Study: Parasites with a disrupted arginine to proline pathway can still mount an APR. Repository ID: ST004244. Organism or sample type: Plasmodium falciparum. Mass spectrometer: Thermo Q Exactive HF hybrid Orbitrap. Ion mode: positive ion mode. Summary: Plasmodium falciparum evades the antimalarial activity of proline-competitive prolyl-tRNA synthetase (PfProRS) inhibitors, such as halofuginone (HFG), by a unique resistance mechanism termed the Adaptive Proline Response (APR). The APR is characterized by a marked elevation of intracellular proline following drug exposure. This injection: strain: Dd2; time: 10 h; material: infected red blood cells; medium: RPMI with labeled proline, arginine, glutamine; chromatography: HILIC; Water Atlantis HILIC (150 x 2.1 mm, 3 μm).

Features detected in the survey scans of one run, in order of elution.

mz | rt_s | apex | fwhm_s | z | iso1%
118.123 | 462 | 7.1e5 | 3 | - | -
158.027 | 462 | 1.5e6 | 1 | - | -
552.402 | 462 | 6.6e5 | 4 | 1 | 26
74.096 | 462 | 2.1e6 | 2 | - | -
216.085 | 462 | 9.4e5 | 2 | - | -
546.353 | 463 | 1.7e6 | 4 | 1 | 28
614.339 | 463 | 1.0e6 | 3 | - | -
458.861 | 463 | 6.0e5 | 5 | - | -
574.383 | 463 | 5.3e5 | 4 | - | -
266.175 | 463 | 5.1e5 | 3 | - | -
163.133 | 463 | 4.8e5 | 10 | - | -
300.904 | 463 | 3.3e6 | 4 | 1 | 3
322.886 | 463 | 2.8e6 | 4 | 1 | 3
196.170 | 463 | 2.7e6 | 3 | - | -
254.899 | 463 | 2.6e6 | 2 | - | -
368.891 | 463 | 1.1e6 | 4 | 1 | 4
186.912 | 463 | 8.7e5 | 5 | - | -
144.982 | 463 | 8.0e5 | 1 | - | -
124.938 | 463 | 6.4e5 | 2 | - | -
526.849 | 463 | 6.1e5 | 5 | - | -
436.879 | 463 | 1.2e6 | 4 | - | -
390.873 | 463 | 8.5e5 | 4 | 1 | 5
442.845 | 463 | 6.8e5 | 3 | - | -
504.867 | 463 | 6.7e5 | 5 | - | -
130.159 | 463 | 5.2e5 | 6 | - | -
278.922 | 463 | 4.7e5 | 4 | - | -
279.093 | 463 | 4.7e5 | 11 | 1 | 21
510.832 | 463 | 4.5e5 | 3 | - | -
284.888 | 463 | 1.7e6 | 3 | - | -
124.087 | 463 | 7.1e5 | 2 | - | -
306.870 | 463 | 6.7e5 | 3 | - | -
194.115 | 463 | 5.6e5 | 13 | - | -
288.289 | 463 | 3.9e5 | 13 | - | -
242.925 | 464 | 5.8e5 | 1 | - | -
158.027 | 464 | 1.4e6 | 2 | 1 | 8
106.086 | 464 | 1.1e6 | 2 | 1 | 6
374.857 | 464 | 9.2e5 | 3 | - | -
352.875 | 464 | 8.6e5 | 3 | - | -
144.982 | 464 | 7.5e5 | 3 | 1 | 6
141.000 | 464 | 5.5e5 | 5 | - | -
100.075 | 464 | 3.0e6 | 11 | - | -
262.906 | 464 | 2.0e6 | 3 | - | -
216.085 | 464 | 9.6e5 | 4 | - | -
180.904 | 464 | 8.7e5 | 1 | - | -
231.116 | 464 | 5.9e5 | 15 | - | -
196.878 | 465 | 1.2e6 | 1 | - | -
187.225 | 465 | 1.1e6 | 5 | - | -
338.860 | 465 | 8.4e5 | 1 | - | -
300.862 | 465 | 4.9e5 | 1 | - | -
384.865 | 465 | 4.7e5 | 2 | - | -
452.853 | 465 | 4.5e5 | 1 | - | -
248.891 | 465 | 2.2e6 | 2 | - | -
378.899 | 465 | 1.6e6 | 1 | 1 | 5
310.912 | 465 | 1.3e6 | 2 | - | -
316.878 | 465 | 1.2e6 | 1 | - | -
446.887 | 465 | 1.1e6 | 2 | 1 | 8
270.873 | 465 | 6.8e5 | 1 | - | -
124.087 | 465 | 6.7e5 | 4 | - | -
278.880 | 465 | 5.0e5 | 2 | - | -
182.902 | 465 | 4.8e5 | 1 | - | -
514.874 | 465 | 4.3e5 | 2 | - | -
158.922 | 465 | 2.9e6 | 2 | - | -
106.950 | 465 | 2.5e6 | 2 | - | -
124.923 | 465 | 2.3e6 | 1 | - | -
174.938 | 465 | 1.9e6 | 2 | 1 | 2
394.873 | 465 | 1.6e6 | 1 | 1 | 8
174.896 | 465 | 1.6e6 | 1 | - | -
332.852 | 465 | 1.2e6 | 1 | - | -
462.861 | 465 | 1.2e6 | 1 | 1 | 7
546.823 | 465 | 5.9e5 | 1 | - | -
354.834 | 465 | 5.5e5 | 1 | - | -
400.839 | 465 | 5.2e5 | 1 | - | -
530.849 | 465 | 5.0e5 | 1 | - | -
286.847 | 465 | 4.0e5 | 1 | - | -
264.865 | 466 | 1.6e6 | 2 | - | -
326.886 | 466 | 1.6e6 | 2 | 1 | 6
478.835 | 466 | 9.7e5 | 2 | 1 | 7
198.876 | 466 | 8.9e5 | 1 | - | -
416.813 | 466 | 4.8e5 | 2 | - | -
410.847 | 466 | 2.1e6 | 2 | 1 | 7
348.826 | 466 | 1.2e6 | 2 | - | -
562.796 | 466 | 6.0e5 | 2 | 1 | 11
218.859 | 466 | 4.0e5 | 2 | - | -
342.860 | 466 | 3.0e6 | 10 | 1 | 5
494.809 | 466 | 1.7e6 | 2 | 1 | 6
280.839 | 466 | 1.5e6 | 3 | - | -
432.787 | 466 | 6.7e5 | 2 | - | -
176.894 | 466 | 6.3e5 | 7 | - | -
106.950 | 467 | 1.8e6 | 9 | - | -
364.800 | 467 | 1.6e6 | 5 | - | -
578.770 | 467 | 1.0e6 | 2 | 1 | 8
448.761 | 467 | 8.5e5 | 6 | - | -
662.731 | 467 | 7.1e5 | 2 | - | -
596.742 | 467 | 6.9e5 | 6 | - | -
234.833 | 467 | 5.7e5 | 4 | - | -
516.749 | 467 | 4.1e5 | 2 | - | -
366.798 | 467 | 4.0e5 | 6 | - | -
510.783 | 467 | 3.3e6 | 7 | 1 | 8
214.850 | 467 | 1.9e6 | 2 | - | -
594.744 | 467 | 1.5e6 | 7 | - | -
532.723 | 467 | 4.0e5 | 6 | - | -
678.704 | 467 | 1.1e6 | 6 | 1 | 11
762.665 | 467 | 6.2e5 | 5 | 1 | 17
464.735 | 467 | 5.9e5 | 5 | - | -
298.811 | 467 | 5.2e5 | 4 | - | -
250.807 | 467 | 4.8e5 | 4 | - | -
223.972 | 467 | 4.5e5 | 1 | - | -
746.692 | 467 | 4.0e5 | 2 | - | -
296.812 | 467 | 1.5e6 | 5 | - | -
380.774 | 467 | 1.3e6 | 4 | 1 | 4
694.678 | 467 | 1.2e6 | 4 | 1 | 12
278.869 | 467 | 5.7e5 | 7 | - | -
148.060 | 468 | 2.5e6 | 1 | - | -
261.927 | 468 | 2.3e6 | 1 | - | -
294.843 | 468 | 1.6e6 | 5 | - | -
462.765 | 468 | 5.6e5 | 5 | - | -
530.753 | 468 | 4.8e5 | 5 | - | -
245.954 | 468 | 1.4e6 | 1 | - | -
680.702 | 468 | 4.6e5 | 7 | - | -
252.045 | 468 | 2.6e6 | 7 | 1 | 11
207.998 | 468 | 1.1e6 | 1 | - | -
610.717 | 468 | 2.0e6 | 5 | - | -
626.691 | 468 | 1.4e6 | 4 | 1 | 10
130.050 | 468 | 1.2e6 | 1 | - | -
612.715 | 468 | 1.0e6 | 4 | 1 | 12
710.652 | 468 | 9.7e5 | 3 | - | -
778.639 | 468 | 8.9e5 | 4 | 1 | 13
696.676 | 468 | 8.2e5 | 4 | 1 | 11
210.882 | 468 | 7.0e5 | 5 | - | -
126.921 | 468 | 6.4e5 | 6 | - | -
382.772 | 468 | 5.1e5 | 5 | - | -
72.710 | 468 | 4.3e5 | 4 | - | -
84.044 | 469 | 6.2e5 | 1 | - | -
546.727 | 469 | 5.8e5 | 3 | - | -
712.651 | 469 | 5.0e5 | 4 | - | -
528.755 | 469 | 2.4e6 | 5 | 1 | 6
646.287 | 469 | 8.7e5 | 3 | - | -
347.887 | 469 | 1.6e6 | 3 | 1 | 8
429.850 | 469 | 1.6e6 | 3 | 1 | 12
513.812 | 469 | 1.2e6 | 3 | - | -
597.773 | 469 | 8.0e5 | 3 | 1 | 18
515.810 | 469 | 4.7e5 | 3 | - | -
180.003 | 469 | 4.5e5 | 5 | - | -
499.836 | 469 | 4.4e5 | 3 | - | -
581.799 | 469 | 1.0e6 | 3 | 1 | 16
130.050 | 470 | 3.0e6 | 3 | 1 | 6
195.977 | 470 | 1.8e6 | 4 | - | -
266.944 | 470 | 4.0e5 | 3 | - | -
413.876 | 470 | 1.7e6 | 3 | 1 | 8
313.941 | 470 | 1.4e6 | 4 | 1 | 7
102.055 | 470 | 8.4e5 | 4 | - | -
120.066 | 470 | 7.7e5 | 5 | - | -
565.825 | 470 | 5.8e5 | 4 | - | -
228.989 | 470 | 5.4e5 | 3 | - | -
497.838 | 470 | 1.4e6 | 3 | 1 | 11
481.864 | 470 | 6.8e5 | 4 | - | -
564.323 | 470 | 6.7e5 | 3 | 1 | 36
665.760 | 470 | 4.7e5 | 3 | - | -
346.892 | 470 | 3.8e5 | 4 | - | -
84.044 | 471 | 1.0e6 | 3 | - | -
122.927 | 471 | 9.9e5 | 4 | - | -
229.980 | 471 | 9.2e5 | 4 | - | -
149.064 | 471 | 8.0e5 | 4 | - | -
397.902 | 471 | 7.2e5 | 4 | - | -
153.077 | 471 | 7.0e5 | 4 | - | -
112.896 | 471 | 6.3e5 | 9 | - | -
546.353 | 471 | 6.3e5 | 4 | - | -
192.024 | 471 | 5.1e5 | 4 | - | -
74.096 | 471 | 1.0e6 | 6 | - | -
188.068 | 472 | 1.8e6 | 1 | - | -
123.928 | 472 | 6.5e5 | 4 | - | -
165.987 | 472 | 5.9e5 | 1 | - | -
100.075 | 472 | 2.1e6 | 3 | - | -
560.310 | 472 | 1.5e6 | 4 | 1 | 27
522.355 | 472 | 1.1e6 | 4 | 1 | 32
158.027 | 473 | 1.1e6 | 8 | - | -
181.961 | 473 | 3.3e6 | 4 | 1 | 4
100.075 | 473 | 2.4e6 | 1 | - | -
333.910 | 473 | 6.5e5 | 4 | - | -
265.922 | 473 | 3.9e5 | 3 | - | -
548.311 | 473 | 3.1e6 | 4 | 1 | 29
106.050 | 473 | 1.4e6 | 2 | 1 | 5
349.884 | 473 | 4.0e5 | 4 | - | -
510.355 | 473 | 3.3e6 | 4 | 1 | 25
242.925 | 473 | 1.7e6 | 3 | - | -
165.988 | 473 | 1.4e6 | 4 | 1 | 5
317.936 | 473 | 4.2e5 | 3 | - | -
196.878 | 474 | 2.4e6 | 2 | - | -
326.886 | 474 | 6.1e5 | 12 | - | -
90.977 | 474 | 7.4e5 | 2 | - | -
151.116 | 474 | 5.6e5 | 4 | 1 | 10
212.852 | 474 | 3.0e6 | 4 | - | -
242.925 | 474 | 2.0e6 | 6 | 1 | 5
172.094 | 474 | 1.0e6 | 3 | - | -
158.922 | 474 | 9.4e5 | 3 | - | -
105.111 | 476 | 4.5e5 | 1 | - | -
130.050 | 476 | 4.9e5 | 2 | - | -
478.835 | 476 | 4.2e5 | 9 | - | -
148.060 | 476 | 2.6e6 | 1 | - | -
144.982 | 476 | 4.4e5 | 6 | - | -
100.076 | 476 | 3.0e6 | 5 | - | -
497.343 | 476 | 2.6e6 | 4 | - | -
180.904 | 476 | 8.9e5 | 11 | - | -
90.977 | 476 | 8.2e5 | 3 | - | -
124.087 | 476 | 7.2e5 | 3 | - | -
618.256 | 476 | 4.5e5 | 3 | 1 | 29
602.282 | 476 | 4.1e5 | 4 | 1 | 27
206.102 | 477 | 5.4e5 | 3 | 1 | 11
100.076 | 477 | 3.0e6 | 1 | - | -
518.321 | 477 | 1.2e6 | 4 | - | -
118.065 | 477 | 6.1e5 | 8 | - | -
498.345 | 477 | 4.0e5 | 4 | 1 | 13
198.185 | 477 | 3.7e6 | 6 | - | -
196.170 | 477 | 2.8e6 | 12 | - | -
246.170 | 477 | 7.4e5 | 4 | 1 | 19
158.027 | 478 | 1.8e6 | 3 | - | -
216.085 | 478 | 1.1e6 | 12 | - | -
141.000 | 478 | 6.0e5 | 2 | - | -
100.076 | 479 | 3.0e6 | 1 | - | -
196.878 | 479 | 1.6e6 | 1 | - | -
158.922 | 479 | 7.8e5 | 3 | - | -
130.050 | 479 | 4.4e5 | 2 | - | -
196.878 | 479 | 1.6e6 | 1 | - | -
142.948 | 479 | 4.4e5 | 7 | - | -
148.060 | 480 | 2.1e6 | 1 | - | -
150.112 | 480 | 1.1e6 | 4 | - | -
90.977 | 480 | 8.5e5 | 6 | - | -
100.076 | 480 | 3.0e6 | 3 | - | -
158.027 | 480 | 1.6e6 | 3 | - | -
242.925 | 480 | 1.7e6 | 1 | - | -
165.967 | 480 | 1.0e6 | 2 | 1 | 3
142.948 | 480 | 4.9e5 | 1 | - | -
274.873 | 481 | 3.8e6 | 4 | - | -
148.060 | 481 | 2.2e6 | 4 | - | -
196.878 | 481 | 1.4e6 | 4 | - | -
106.951 | 481 | 7.1e5 | 5 | - | -
149.993 | 481 | 6.0e5 | 4 | - | -
174.938 | 481 | 4.1e5 | 4 | - | -
84.911 | 481 | 4.0e5 | 1 | - | -
74.096 | 481 | 1.7e6 | 8 | - | -
118.065 | 481 | 5.5e5 | 4 | - | -
130.050 | 481 | 4.2e5 | 7 | - | -
124.087 | 481 | 6.5e5 | 2 | - | -
141.000 | 481 | 5.2e5 | 2 | - | -
90.055 | 481 | 1.4e6 | 5 | 1 | 4
165.967 | 481 | 9.2e5 | 2 | - | -
174.896 | 481 | 8.7e5 | 4 | - | -
242.925 | 482 | 1.5e6 | 4 | - | -
84.911 | 482 | 8.0e5 | 2 | - | -
142.948 | 482 | 4.5e5 | 1 | - | -
112.896 | 482 | 2.0e6 | 1 | - | -
114.893 | 482 | 6.4e5 | 1 | - | -
141.000 | 482 | 5.9e5 | 1 | - | -
96.922 | 482 | 5.9e5 | 1 | - | -
158.922 | 483 | 6.6e5 | 3 | - | -
142.948 | 483 | 4.6e5 | 4 | - | -
158.027 | 483 | 1.7e6 | 3 | - | -
86.909 | 483 | 5.1e5 | 3 | - | -
134.045 | 483 | 4.7e5 | 1 | - | -
196.170 | 484 | 2.9e6 | 3 | - | -
132.065 | 484 | 2.7e6 | 1 | - | -
84.911 | 484 | 1.3e6 | 4 | - | -
150.112 | 484 | 7.0e5 | 2 | - | -
180.904 | 484 | 6.1e5 | 2 | - | -
482.360 | 484 | 6.0e5 | 4 | 1 | 22
90.091 | 484 | 4.7e5 | 4 | - | -
195.080 | 484 | 4.0e5 | 2 | 1 | 8
100.076 | 484 | 3.2e6 | 3 | - | -
74.096 | 484 | 1.6e6 | 1 | - | -
190.912 | 484 | 1.2e6 | 2 | - | -
120.102 | 484 | 8.1e5 | 2 | 1 | 6
198.185 | 484 | 3.8e6 | 2 | - | -
124.923 | 484 | 1.1e6 | 2 | - | -
520.316 | 484 | 4.6e5 | 4 | 1 | 27
466.966 | 485 | 4.1e5 | 3 | 1 | 12
383.004 | 486 | 1.9e6 | 6 | - | -
398.978 | 486 | 1.3e6 | 7 | 1 | 10
192.003 | 486 | 5.3e5 | 4 | - | -
450.992 | 486 | 5.3e5 | 4 | - | -
301.041 | 486 | 1.5e6 | 5 | 1 | 7
367.030 | 486 | 1.4e6 | 6 | 1 | 9
351.056 | 486 | 5.1e5 | 6 | - | -
278.058 | 486 | 5.0e5 | 4 | - | -
240.105 | 486 | 2.2e6 | 4 | - | -
122.925 | 486 | 2.1e6 | 1 | - | -
242.105 | 486 | 1.5e6 | 4 | - | -
500.190 | 486 | 8.9e5 | 3 | - | -
479.200 | 486 | 8.7e5 | 3 | - | -
284.163 | 486 | 7.0e5 | 5 | - | -
370.163 | 486 | 6.7e5 | 3 | - | -
737.284 | 486 | 5.0e5 | 3 | - | -
86.060 | 486 | 4.1e5 | 4 | - | -
262.087 | 486 | 4.0e5 | 3 | - | -
555.112 | 486 | 4.0e5 | 4 | - | -
775.239 | 486 | 3.9e5 | 3 | - | -
278.061 | 487 | 7.7e5 | 4 | - | -
537.142 | 487 | 3.3e6 | 3 | 1 | 20
591.071 | 487 | 2.9e6 | 4 | 1 | 13
240.103 | 487 | 2.2e6 | 4 | - | -
553.116 | 487 | 2.2e6 | 4 | 1 | 21
575.097 | 487 | 2.2e6 | 4 | 1 | 18
158.027 | 487 | 1.5e6 | 3 | - | -
521.168 | 487 | 1.4e6 | 3 | - | -
559.123 | 487 | 1.1e6 | 4 | - | -
155.043 | 487 | 7.6e5 | 5 | - | -
280.063 | 487 | 7.6e5 | 3 | - | -
371.159 | 487 | 6.9e5 | 3 | - | -
131.118 | 487 | 6.0e5 | 6 | - | -
485.026 | 487 | 5.3e5 | 4 | - | -
284.072 | 487 | 5.1e5 | 6 | - | -
501.182 | 487 | 4.7e5 | 3 | 1 | 20
318.018 | 487 | 4.6e5 | 3 | - | -
469.052 | 487 | 4.1e5 | 4 | - | -
100.075 | 487 | 3.0e6 | 2 | - | -
134.045 | 487 | 1.9e6 | 5 | 1 | 7
116.034 | 487 | 5.4e5 | 6 | - | -
281.055 | 487 | 4.2e5 | 4 | - | -
88.039 | 488 | 4.4e5 | 6 | - | -
134.064 | 488 | 4.2e5 | 4 | - | -
87.055 | 488 | 7.0e5 | 5 | - | -
239.100 | 489 | 1.6e6 | 1 | - | -
192.998 | 489 | 1.5e6 | 5 | 1 | 6
208.972 | 489 | 1.5e6 | 5 | - | -
74.096 | 489 | 1.4e6 | 2 | - | -
76.039 | 489 | 7.2e5 | 3 | - | -
177.024 | 489 | 6.6e5 | 5 | - | -
196.169 | 490 | 3.2e6 | 4 | - | -
122.925 | 490 | 2.4e6 | 1 | - | -
134.045 | 490 | 1.7e6 | 1 | - | -
124.087 | 490 | 1.1e6 | 9 | - | -
151.951 | 490 | 4.2e5 | 3 | - | -
122.925 | 491 | 2.4e6 | 3 | - | -
187.225 | 491 | 1.2e6 | 1 | 1 | 8
148.060 | 491 | 1.1e6 | 1 | - | -
144.982 | 491 | 6.7e5 | 4 | - | -
130.086 | 491 | 5.7e5 | 3 | - | -
130.159 | 491 | 5.6e5 | 7 | - | -
210.089 | 491 | 4.5e5 | 32 | - | -
100.075 | 491 | 3.4e6 | 3 | - | -
196.169 | 491 | 3.3e6 | 1 | - | -
158.027 | 491 | 1.6e6 | 2 | - | -
141.000 | 491 | 6.1e5 | 8 | - | -
152.093 | 491 | 5.6e5 | 1 | - | -
133.061 | 491 | 2.7e6 | 3 | - | -
118.065 | 491 | 6.3e5 | 9 | - | -
152.093 | 492 | 3.7e6 | 1 | - | -
124.087 | 492 | 2.2e6 | 2 | - | -
158.027 | 492 | 2.0e6 | 1 | - | -
216.085 | 492 | 1.3e6 | 8 | - | -
231.116 | 492 | 7.6e5 | 34 | - | -
141.000 | 492 | 6.6e5 | 3 | - | -
232.154 | 493 | 2.0e6 | 4 | 1 | 11
190.049 | 493 | 7.0e5 | 1 | - | -
108.057 | 493 | 5.8e5 | 2 | 1 | 7
185.032 | 493 | 5.2e5 | 1 | - | -
151.090 | 493 | 4.4e5 | 1 | - | -
228.005 | 493 | 3.3e6 | 1 | - | -
84.044 | 493 | 6.1e5 | 1 | - | -
151.090 | 494 | 1.2e6 | 1 | - | -
222.988 | 494 | 2.8e6 | 5 | 1 | 5
187.225 | 494 | 1.2e6 | 6 | - | -
190.049 | 495 | 3.2e6 | 2 | - | -
207.014 | 495 | 2.7e6 | 4 | 1 | 6
169.058 | 495 | 2.4e6 | 3 | 1 | 7
84.044 | 495 | 9.2e5 | 3 | 1 | 5
134.063 | 495 | 6.2e5 | 4 | - | -
412.029 | 495 | 4.1e5 | 4 | - | -
417.046 | 495 | 3.9e5 | 3 | - | -
88.058 | 495 | 1.8e6 | 2 | - | -
118.086 | 495 | 4.9e5 | 4 | - | -
196.057 | 495 | 2.2e6 | 5 | - | -
151.090 | 495 | 1.3e6 | 3 | - | -
230.003 | 495 | 6.9e5 | 5 | - | -
208.133 | 495 | 4.8e5 | 4 | 1 | 16
185.032 | 495 | 1.8e6 | 3 | - | -
191.040 | 495 | 1.2e6 | 5 | - | -
216.085 | 495 | 1.1e6 | 2 | - | -
396.055 | 495 | 8.1e5 | 3 | 1 | 6
401.072 | 495 | 6.4e5 | 3 | - | -
156.064 | 495 | 5.5e5 | 3 | - | -
105.084 | 495 | 4.8e5 | 4 | - | -
380.081 | 495 | 4.8e5 | 3 | - | -
157.048 | 495 | 4.5e5 | 4 | - | -
224.986 | 495 | 4.2e5 | 4 | - | -
385.098 | 495 | 4.0e5 | 3 | - | -
158.027 | 496 | 1.8e6 | 1 | - | -
141.000 | 496 | 7.6e5 | 7 | - | -
100.076 | 496 | 3.4e6 | 6 | - | -
118.086 | 496 | 4.6e5 | 2 | - | -
71.062 | 497 | 1.2e6 | 1 | - | -
74.096 | 497 | 1.8e6 | 2 | - | -
158.027 | 497 | 1.5e6 | 4 | - | -
177.005 | 497 | 7.6e5 | 1 | - | -
161.031 | 497 | 9.8e5 | 1 | - | -
177.005 | 498 | 1.7e6 | 3 | 1 | 11
192.979 | 498 | 1.1e6 | 4 | 1 | 12
355.166 | 498 | 4.1e5 | 4 | 1 | 16
100.076 | 498 | 3.4e6 | 3 | - | -
71.062 | 498 | 2.0e6 | 3 | 1 | 6
204.142 | 498 | 1.9e6 | 3 | - | -
